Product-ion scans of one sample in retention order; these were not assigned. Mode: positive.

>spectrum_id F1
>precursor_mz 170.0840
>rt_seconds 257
• 131.001 [100]
• 127.110 [80]
• 149.012 [59]
• 132.047 [41]
• 166.046 [37]
• 168.073 [36]
• 98.978 [29]
• 83.048 [28]
• 168.104 [27]
• 150.021 [27]
• 91.054 [26]
• 99.047 [26]
• 128.993 [26]
• 152.008 [26]
• 109.115 [25]
• 130.012 [25]
• 157.020 [19]
• 167.018 [19]

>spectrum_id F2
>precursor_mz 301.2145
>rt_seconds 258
• 118.086 [100]
• 175.110 [61]
• 184.141 [53]
• 257.044 [49]
• 261.119 [41]
• 127.111 [40]
• 164.151 [40]
• 133.827 [39]
• 270.110 [39]
• 119.092 [39]
• 283.171 [37]
• 299.156 [37]
• 104.071 [36]
• 137.062 [34]
• 237.093 [32]
• 160.072 [29]
• 233.159 [29]
• 196.053 [28]

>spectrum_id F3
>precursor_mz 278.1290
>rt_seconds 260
• 278.127 [100]
• 262.117 [26]
• 271.114 [22]
• 255.089 [14]
• 236.101 [12]
• 209.116 [10]
• 181.124 [10]
• 247.088 [9]
• 273.088 [8]
• 210.120 [8]
• 221.083 [8]
• 265.076 [7]
• 239.103 [7]
• 257.103 [7]
• 228.139 [6]
• 149.114 [6]
• 142.047 [6]
• 161.098 [6]

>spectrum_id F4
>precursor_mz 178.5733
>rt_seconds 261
• 167.064 [100]
• 176.073 [55]
• 158.061 [51]
• 149.055 [18]
• 167.030 [18]
• 168.064 [16]
• 164.029 [15]
• 124.033 [15]
• 164.116 [15]
• 161.023 [13]
• 121.065 [13]
• 131.086 [13]
• 149.014 [12]
• 128.034 [12]
• 99.031 [12]
• 97.994 [11]
• 166.999 [9]
• 105.070 [8]

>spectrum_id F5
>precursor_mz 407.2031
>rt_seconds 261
• 278.125 [100]
• 271.120 [35]
• 209.119 [34]
• 163.112 [26]
• 262.115 [25]
• 297.103 [24]
• 315.111 [20]
• 198.087 [17]
• 235.176 [17]
• 351.667 [16]
• 331.201 [16]
• 221.082 [16]
• 167.061 [15]
• 371.281 [15]
• 115.007 [15]
• 286.341 [15]
• 334.138 [15]
• 227.120 [14]

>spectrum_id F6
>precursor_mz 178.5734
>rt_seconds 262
• 176.070 [100]
• 167.063 [97]
• 149.056 [31]
• 158.059 [31]
• 158.986 [29]
• 88.015 [28]
• 130.031 [28]
• 115.968 [25]
• 157.017 [24]
• 165.061 [24]
• 175.009 [23]
• 162.042 [22]
• 149.017 [21]
• 156.086 [20]
• 141.986 [20]
• 175.038 [20]
• 133.067 [19]
• 141.055 [19]

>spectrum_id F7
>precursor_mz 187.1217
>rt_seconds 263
• 187.121 [100]
• 145.958 [22]
• 142.059 [19]
• 141.087 [17]
• 172.055 [17]
• 178.019 [17]
• 167.071 [17]
• 174.113 [16]
• 158.049 [15]
• 97.990 [15]
• 141.993 [14]
• 140.029 [14]
• 168.112 [14]
• 127.976 [14]
• 163.049 [14]
• 181.123 [13]
• 163.966 [13]
• 125.090 [12]

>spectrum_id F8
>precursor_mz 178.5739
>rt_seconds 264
• 167.061 [100]
• 116.030 [42]
• 151.045 [39]
• 126.052 [38]
• 149.051 [34]
• 93.974 [33]
• 132.006 [33]
• 163.042 [32]
• 177.069 [32]
• 176.077 [29]
• 133.101 [28]
• 97.990 [24]

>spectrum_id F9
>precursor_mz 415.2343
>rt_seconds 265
• 415.232 [100]
• 239.123 [75]
• 413.247 [60]
• 395.169 [49]
• 146.089 [45]
• 125.095 [43]
• 413.211 [43]
• 314.284 [42]
• 366.103 [41]
• 397.225 [41]
• 124.095 [39]
• 107.083 [38]
• 319.962 [38]
• 413.276 [36]
• 171.111 [36]
• 212.898 [35]
• 363.249 [35]
• 398.221 [34]

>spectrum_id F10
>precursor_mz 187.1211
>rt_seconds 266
• 187.124 [100]
• 170.066 [29]
• 127.111 [28]
• 156.096 [25]
• 146.997 [24]
• 163.006 [23]
• 145.952 [17]
• 173.012 [16]
• 124.009 [14]
• 147.070 [11]
• 141.051 [10]

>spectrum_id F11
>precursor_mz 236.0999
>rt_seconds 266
• 236.101 [100]
• 227.058 [82]
• 195.064 [57]
• 208.150 [56]
• 231.134 [55]
• 173.043 [54]
• 95.090 [48]
• 198.962 [46]
• 99.083 [45]
• 182.123 [42]
• 163.146 [42]
• 189.045 [42]
• 99.986 [41]
• 171.054 [41]
• 211.972 [40]
• 97.098 [39]
• 111.111 [38]
• 225.077 [38]

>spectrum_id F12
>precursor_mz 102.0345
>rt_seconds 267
• 79.018 [100]
• 88.024 [87]
• 91.028 [36]
• 97.027 [34]
• 100.028 [32]
• 88.039 [25]
• 75.012 [21]
• 88.086 [19]
• 100.004 [18]
• 84.959 [15]
• 89.998 [10]
• 91.073 [8]
• 90.942 [7]

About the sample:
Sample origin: Homo sapiens
Mass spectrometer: maXis
Extract: ethanol-water (1:1)
Method: maXis Impact, ESI positive
Time: 4 months after first collection (Time2)
Material: hand skin swab
Dataset: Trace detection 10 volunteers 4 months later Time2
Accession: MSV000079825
